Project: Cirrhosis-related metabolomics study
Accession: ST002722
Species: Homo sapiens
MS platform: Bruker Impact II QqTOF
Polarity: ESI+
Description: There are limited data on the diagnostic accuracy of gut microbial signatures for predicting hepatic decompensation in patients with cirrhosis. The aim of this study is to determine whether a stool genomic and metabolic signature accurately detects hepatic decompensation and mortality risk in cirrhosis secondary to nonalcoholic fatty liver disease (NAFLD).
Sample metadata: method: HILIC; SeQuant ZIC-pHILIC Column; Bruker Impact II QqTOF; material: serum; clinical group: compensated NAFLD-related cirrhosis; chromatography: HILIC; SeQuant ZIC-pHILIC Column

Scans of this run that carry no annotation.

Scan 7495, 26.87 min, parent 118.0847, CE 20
118.087 [100]

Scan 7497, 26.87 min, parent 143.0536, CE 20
83.022 [100]

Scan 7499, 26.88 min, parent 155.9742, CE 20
98.976 [100]

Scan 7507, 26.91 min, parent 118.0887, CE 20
118.086 [100]

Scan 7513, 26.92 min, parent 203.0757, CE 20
119.019 [100]; 101.008 [99]

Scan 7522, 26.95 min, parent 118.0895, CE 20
118.088 [100]

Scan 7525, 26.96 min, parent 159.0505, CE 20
98.976 [100]

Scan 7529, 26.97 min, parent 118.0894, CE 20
118.086 [100]

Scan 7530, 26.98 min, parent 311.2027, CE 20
311.201 [100]

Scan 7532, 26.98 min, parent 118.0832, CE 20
118.086 [100]; 72.082 [42]

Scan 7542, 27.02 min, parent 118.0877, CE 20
118.088 [100]

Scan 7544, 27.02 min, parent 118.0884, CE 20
118.088 [100]

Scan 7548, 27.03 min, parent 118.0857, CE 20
118.087 [100]

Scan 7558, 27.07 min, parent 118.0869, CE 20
118.087 [100]

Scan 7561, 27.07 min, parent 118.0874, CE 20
118.087 [100]

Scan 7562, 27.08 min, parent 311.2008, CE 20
311.198 [100]

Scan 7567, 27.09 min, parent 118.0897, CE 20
118.087 [100]

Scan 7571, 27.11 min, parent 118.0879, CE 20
118.087 [100]

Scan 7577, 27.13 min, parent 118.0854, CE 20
118.086 [100]

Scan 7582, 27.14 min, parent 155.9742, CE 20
98.976 [100]

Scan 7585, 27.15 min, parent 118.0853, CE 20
118.087 [100]

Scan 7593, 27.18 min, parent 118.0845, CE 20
118.087 [100]

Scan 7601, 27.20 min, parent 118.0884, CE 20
118.087 [100]

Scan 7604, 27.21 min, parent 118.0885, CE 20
118.087 [100]

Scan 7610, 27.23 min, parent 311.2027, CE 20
311.199 [100]

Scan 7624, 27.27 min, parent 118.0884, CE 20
118.087 [100]

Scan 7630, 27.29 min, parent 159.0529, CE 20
98.975 [100]

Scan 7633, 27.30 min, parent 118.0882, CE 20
118.088 [100]

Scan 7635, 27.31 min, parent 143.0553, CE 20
83.021 [100]

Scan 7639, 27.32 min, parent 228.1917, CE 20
95.085 [100]; 67.054 [58]

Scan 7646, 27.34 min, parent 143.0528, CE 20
83.022 [100]

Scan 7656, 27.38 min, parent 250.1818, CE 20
250.177 [100]

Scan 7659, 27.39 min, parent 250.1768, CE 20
250.178 [100]

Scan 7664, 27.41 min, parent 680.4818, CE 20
663.454 [100]; 664.457 [49]

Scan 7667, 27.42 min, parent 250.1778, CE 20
250.176 [100]

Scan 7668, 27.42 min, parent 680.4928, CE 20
663.455 [100]; 664.457 [42]; 607.401 [18]; 665.461 [16]

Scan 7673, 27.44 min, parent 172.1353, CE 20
109.101 [100]

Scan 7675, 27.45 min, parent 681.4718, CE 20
663.452 [100]; 664.452 [60]; 607.391 [21]; 665.461 [19]

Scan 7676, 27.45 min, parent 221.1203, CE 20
149.025 [100]

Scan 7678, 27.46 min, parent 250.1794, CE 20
250.175 [100]; 149.024 [61]

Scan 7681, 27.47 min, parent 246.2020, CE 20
246.207 [100]

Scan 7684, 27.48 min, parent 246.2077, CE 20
246.206 [100]

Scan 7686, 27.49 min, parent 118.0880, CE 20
118.088 [100]; 72.082 [99]

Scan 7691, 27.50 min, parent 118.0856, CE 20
118.086 [100]

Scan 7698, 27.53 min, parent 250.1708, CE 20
250.175 [100]

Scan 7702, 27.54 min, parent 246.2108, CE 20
246.206 [100]

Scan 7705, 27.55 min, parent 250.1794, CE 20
250.177 [100]

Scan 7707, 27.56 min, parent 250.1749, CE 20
250.179 [100]

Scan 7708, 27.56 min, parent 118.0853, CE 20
118.087 [100]

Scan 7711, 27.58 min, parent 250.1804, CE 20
250.177 [100]; 149.024 [58]

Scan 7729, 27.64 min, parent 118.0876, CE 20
118.086 [100]

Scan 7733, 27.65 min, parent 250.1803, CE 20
250.178 [100]

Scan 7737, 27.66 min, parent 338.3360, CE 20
338.342 [100]

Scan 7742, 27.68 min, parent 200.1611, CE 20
95.086 [100]; 81.070 [93]

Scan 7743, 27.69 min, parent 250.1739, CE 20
250.178 [100]

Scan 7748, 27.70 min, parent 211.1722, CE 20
95.086 [100]

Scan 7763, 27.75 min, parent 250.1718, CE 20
250.177 [100]

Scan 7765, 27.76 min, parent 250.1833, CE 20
250.177 [100]

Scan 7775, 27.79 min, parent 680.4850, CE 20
663.456 [100]; 664.455 [44]

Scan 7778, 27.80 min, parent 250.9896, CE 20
149.025 [100]
